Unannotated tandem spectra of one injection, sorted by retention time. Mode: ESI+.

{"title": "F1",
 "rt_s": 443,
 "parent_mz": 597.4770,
 "mz": [71.0901,83.0900,85.1057,87.0484,89.0637,97.1054,99.1198,111.1195,113.1367,117.0950,125.1362,127.1526,131.0758,133.0902,134.0937,177.1176,178.1216,183.2160,221.1455,227.2437,315.2997,318.2162,340.2306,362.2448,371.2410,384.2594,415.2675,553.4501],
 "rel": [76,28,156,49,670,31,52,37,58,69,26,71,29,999,59,404,30,115,83,33,31,36,41,59,32,46,58,27]}

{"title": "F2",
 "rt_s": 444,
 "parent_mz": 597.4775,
 "mz": [71.0901,85.1053,87.0480,89.0637,90.0685,99.1211,107.0750,111.1206,113.1369,117.0955,127.1530,131.0746,133.0905,134.0944,141.1687,177.1180,178.1210,183.2176,221.1461,318.2169,340.2313,340.7350,362.2443,362.7445,371.2435,384.2610,415.2677,597.4737],
 "rel": [60,147,56,748,45,33,32,30,60,89,64,36,999,62,40,441,34,107,79,29,49,31,82,29,31,37,63,27]}

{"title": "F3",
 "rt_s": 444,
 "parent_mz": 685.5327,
 "mz": [71.0894,85.1049,87.0479,89.0637,90.0668,99.1211,113.1361,117.0947,127.1529,131.0756,133.0905,134.0943,141.1679,161.1219,175.1026,177.1176,178.1218,183.2169,184.2205,221.1460,227.2432,265.1716,271.2723,315.2997,362.2437,384.2568,503.3217,685.5363],
 "rel": [57,110,53,577,26,51,69,74,73,44,999,62,25,25,29,470,35,127,23,89,46,33,62,46,26,37,38,33]}

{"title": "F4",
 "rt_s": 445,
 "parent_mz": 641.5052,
 "mz": [71.0899,85.1051,87.0484,89.0636,90.0665,99.1206,107.0746,111.1216,113.1365,117.0954,127.1526,131.0750,133.0904,134.0943,175.1021,177.1178,178.1211,183.2164,221.1461,227.2439,271.2731,315.3024,325.2086,337.1143,340.2296,362.2439,384.2570,459.2977],
 "rel": [73,142,60,706,30,49,26,28,70,62,70,38,999,72,26,434,42,130,67,45,52,39,127,83,43,36,30,42]}

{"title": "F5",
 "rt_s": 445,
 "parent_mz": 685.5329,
 "mz": [71.0898,85.1053,87.0478,89.0638,90.0662,99.1209,111.1209,113.1361,117.0951,127.1521,131.0748,133.0905,134.0938,141.1684,175.1025,177.1175,178.1213,183.2167,221.1457,227.2441,265.1740,271.2718,315.2985,362.2446,384.2595,503.3231,651.3972,685.5314],
 "rel": [55,116,54,586,34,33,31,69,79,61,48,999,78,42,47,448,44,148,88,45,31,64,47,43,34,41,25,37]}

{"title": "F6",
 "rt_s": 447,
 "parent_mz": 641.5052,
 "mz": [71.0903,85.1052,87.0478,89.0637,90.0677,99.1213,111.1206,113.1368,117.0951,127.1522,131.0749,133.0906,134.0943,141.1687,175.1039,177.1178,178.1204,183.2171,221.1437,227.2438,271.2726,315.3003,325.2092,337.1172,340.2310,362.2469,428.2865,459.2952],
 "rel": [78,168,57,707,36,65,30,71,87,77,42,999,86,31,29,467,37,151,58,45,46,35,114,70,56,40,47,45]}

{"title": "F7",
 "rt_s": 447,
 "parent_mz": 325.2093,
 "mz": [105.0395,109.1055,167.0658,179.0060,215.0306,249.0495,251.0888,269.1442,270.1520,325.2097],
 "rel": [17,14,15,27,18,17,26,111,19,999]}

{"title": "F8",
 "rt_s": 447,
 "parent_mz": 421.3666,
 "mz": [89.0634,106.9937,133.0912,134.9886,152.9998,162.9845,163.9874,171.0106,180.9955,181.9993,199.0065,237.0594,255.0713,311.1357],
 "rel": [11,11,12,100,396,318,11,10,999,30,154,50,17,18]}

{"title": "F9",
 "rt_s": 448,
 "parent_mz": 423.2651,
 "mz": [106.9934,134.9888,152.9999,154.0030,162.9846,163.9880,171.0110,180.9957,181.9987,183.0002,199.0067,237.0601,255.0714,311.1365],
 "rel": [11,119,444,14,346,14,12,999,42,11,151,44,13,14]}

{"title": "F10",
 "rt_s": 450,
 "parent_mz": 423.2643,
 "mz": [89.0636,106.9933,133.0903,134.9887,152.9996,154.0030,162.9843,163.9878,171.0105,180.9953,181.9985,182.9993,199.0065,237.0597,255.0714,311.1355],
 "rel": [17,11,11,121,469,15,356,15,12,999,41,10,152,44,14,14]}

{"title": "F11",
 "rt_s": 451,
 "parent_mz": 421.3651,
 "mz": [71.0898,85.1054,89.0633,106.9920,133.0901,134.9883,152.9993,154.0021,162.9838,163.9866,171.0107,177.1168,180.9949,181.9987,199.0060,237.0585,239.1552,255.0701,311.1371],
 "rel": [14,27,82,11,64,116,469,14,366,11,13,13,999,31,146,37,16,14,13]}

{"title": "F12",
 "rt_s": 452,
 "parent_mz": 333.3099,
 "mz": [71.0896,85.1049,89.0634,90.0675,91.0572,105.0386,133.0865,136.1277,149.0643,151.1004],
 "rel": [292,391,999,79,46,53,80,47,251,395]}

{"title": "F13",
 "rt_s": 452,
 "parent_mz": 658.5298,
 "mz": [71.0896,85.1048,89.0633,99.1202,113.1360,117.0949,127.1517,131.0745,133.0900,134.0943,141.1669,175.1017,177.1173,178.1211,183.2159,184.2196,221.1449,227.2435,265.1727,271.2702,315.2991,371.2383,415.2664,459.2936,460.2994,641.5048,642.5063,658.5285],
 "rel": [39,77,509,31,53,60,69,45,999,90,44,38,577,47,200,34,120,50,43,98,88,31,35,134,32,250,88,294]}

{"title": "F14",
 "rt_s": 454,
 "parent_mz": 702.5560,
 "mz": [71.0891,85.1052,87.0479,89.0635,99.1211,113.1359,117.0939,127.1525,131.0732,133.0898,134.0938,141.1675,161.1217,175.1009,177.1173,178.1207,183.2155,184.2180,221.1448,227.2441,265.1707,271.2723,315.3003,503.3203,641.5019,685.5319,686.5342,702.5568],
 "rel": [41,104,48,470,46,63,78,50,51,999,62,35,28,52,458,44,240,27,103,48,55,75,56,95,33,204,65,313]}

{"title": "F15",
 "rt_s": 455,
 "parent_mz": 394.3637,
 "mz": [71.0912,85.1045,89.0631,90.0683,105.0742,107.0758,109.1038,127.1532,131.0913,133.0901,145.1042,151.1002,157.1043,159.1215,177.1162,195.1268,230.1589],
 "rel": [121,283,999,78,73,117,117,79,92,786,134,303,90,127,171,917,131]}

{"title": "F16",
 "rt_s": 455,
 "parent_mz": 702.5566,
 "mz": [85.1051,87.0485,89.0634,99.1217,113.1368,117.0955,127.1523,133.0896,134.0933,161.1236,177.1175,178.1219,183.2153,184.2196,221.1445,227.1319,227.2417,265.1731,271.2686,283.1825,315.3029,365.1479,371.2408,503.3224,591.3923,685.5344,700.5623,702.5625],
 "rel": [87,65,597,53,71,82,58,999,67,35,594,53,180,44,163,62,58,112,75,35,51,52,36,117,58,149,35,308]}

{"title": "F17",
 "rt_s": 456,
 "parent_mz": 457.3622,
 "mz": [119.0898,133.1031,135.1213,138.0946,139.0799,147.1201,175.1154,189.1687,207.0730,207.1805,208.1834,215.1483,229.1652,230.1690,231.1799,233.1604,234.1627,243.1797,247.1758,257.2004,283.2128,399.3216,419.3445,437.3552,438.3567,441.3282,455.3613,457.3625],
 "rel": [8,9,13,9,8,7,8,45,6,107,14,23,85,16,9,58,7,6,43,6,7,18,8,57,27,12,76,999]}

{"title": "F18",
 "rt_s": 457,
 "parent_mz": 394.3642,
 "mz": [71.0907,85.1053,89.0632,90.0672,99.1171,133.0897,134.0935,149.1365,151.1005,157.1071,159.1213,177.1163,195.1270,196.1337,230.1602,277.1049,377.3345,391.7668,392.2659],
 "rel": [107,278,999,63,56,805,51,83,395,53,68,214,740,75,74,59,99,84,53]}

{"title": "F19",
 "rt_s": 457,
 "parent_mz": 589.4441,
 "mz": [163.0796,409.3596,410.3636,547.3657,587.4290,589.4450],
 "rel": [7,28,10,6,29,999]}

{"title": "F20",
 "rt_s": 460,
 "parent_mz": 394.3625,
 "mz": [71.0894,81.0739,85.1041,89.0635,90.0657,99.1226,107.0743,133.0886,134.0918,145.1045,151.0999,157.1060,175.0210,177.1162,183.2141,195.1273,377.3366,391.7669],
 "rel": [93,46,196,999,35,49,173,830,71,48,222,46,42,172,56,710,104,44]}

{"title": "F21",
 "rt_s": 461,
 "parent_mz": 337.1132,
 "mz": [85.1057,89.0622,105.0355,207.0566,215.0256,321.1313,335.1902,337.1131],
 "rel": [56,85,48,84,46,46,55,999]}

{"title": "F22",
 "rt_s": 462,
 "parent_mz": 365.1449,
 "mz": [105.0378,133.1046,163.0309,243.1065,251.0857,335.1969,362.7479,363.2226,365.1465],
 "rel": [72,53,56,79,96,75,93,45,999]}

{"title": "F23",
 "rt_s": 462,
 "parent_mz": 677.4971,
 "mz": [89.0635,337.1127,338.1156,355.2942,365.1448,366.1481,675.4804,677.4984],
 "rel": [8,95,14,9,190,32,17,999]}

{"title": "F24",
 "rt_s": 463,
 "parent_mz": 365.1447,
 "mz": [243.1065,335.1950,365.1436],
 "rel": [37,53,999]}

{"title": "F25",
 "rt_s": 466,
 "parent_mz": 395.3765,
 "mz": [81.0729,93.0733,95.0886,97.1055,105.0728,107.0876,109.1041,117.0727,119.0882,121.1041,123.1206,131.0887,133.1039,135.1199,145.1045,147.1202,149.1353,157.1044,159.1206,160.1238,161.1364,173.1359,185.1373,187.1518,199.1522,213.1684,255.2169,395.3761],
 "rel": [245,126,294,110,292,174,196,134,181,134,142,290,470,138,999,579,127,269,957,131,179,288,105,131,219,169,99,644]}

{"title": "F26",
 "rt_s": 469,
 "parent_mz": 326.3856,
 "mz": [184.2093,186.2258,187.2300,326.3860],
 "rel": [19,233,26,999]}

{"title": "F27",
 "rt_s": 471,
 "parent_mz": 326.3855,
 "mz": [184.2110,186.2258,187.2288,326.3856],
 "rel": [20,207,27,999]}

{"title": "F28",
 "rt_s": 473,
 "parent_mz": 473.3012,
 "mz": [97.0689,125.0622,133.0979,135.1204,145.1034,177.1316,199.0995,199.1547,293.2934,383.3388,384.3437,407.3369,425.3520,426.3552,453.3458,454.3525,455.3496,471.3762,473.3013],
 "rel": [5,7,6,6,7,7,7,7,7,38,10,7,20,6,108,27,7,428,999]}

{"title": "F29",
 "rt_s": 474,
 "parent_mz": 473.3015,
 "mz": [97.0671,109.1049,159.1212,383.3422,425.3558,426.3496,435.3405,453.3449,454.3473,455.3465,471.2483,471.3747,473.3014],
 "rel": [8,7,7,27,17,7,7,48,11,12,6,567,999]}

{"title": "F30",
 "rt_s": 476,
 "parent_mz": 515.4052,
 "mz": [83.0887,85.1033,112.0307,121.0358,131.0032,149.0146,167.0260,223.0520,231.1479,239.2431,240.1533,295.1968,313.2123,313.2795,314.2188,331.2218,332.2277,349.2378,350.2657,350.7679,351.2689,359.2659,369.2412,387.2500,388.2570,405.2650,513.3793,515.4017],
 "rel": [15,17,72,25,30,47,38,77,197,15,23,17,63,29,19,189,30,16,338,168,40,14,14,105,22,51,54,999]}

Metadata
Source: Homo sapiens
MS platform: maXis
Study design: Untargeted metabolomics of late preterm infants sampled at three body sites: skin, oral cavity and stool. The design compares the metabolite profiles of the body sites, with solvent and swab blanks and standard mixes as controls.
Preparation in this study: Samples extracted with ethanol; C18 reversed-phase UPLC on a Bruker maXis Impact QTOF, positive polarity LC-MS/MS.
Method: C18 RP-UPLC maXis Impact positive mode
Clinical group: healthy late preterm infant
Material: oral cavity swab
Repository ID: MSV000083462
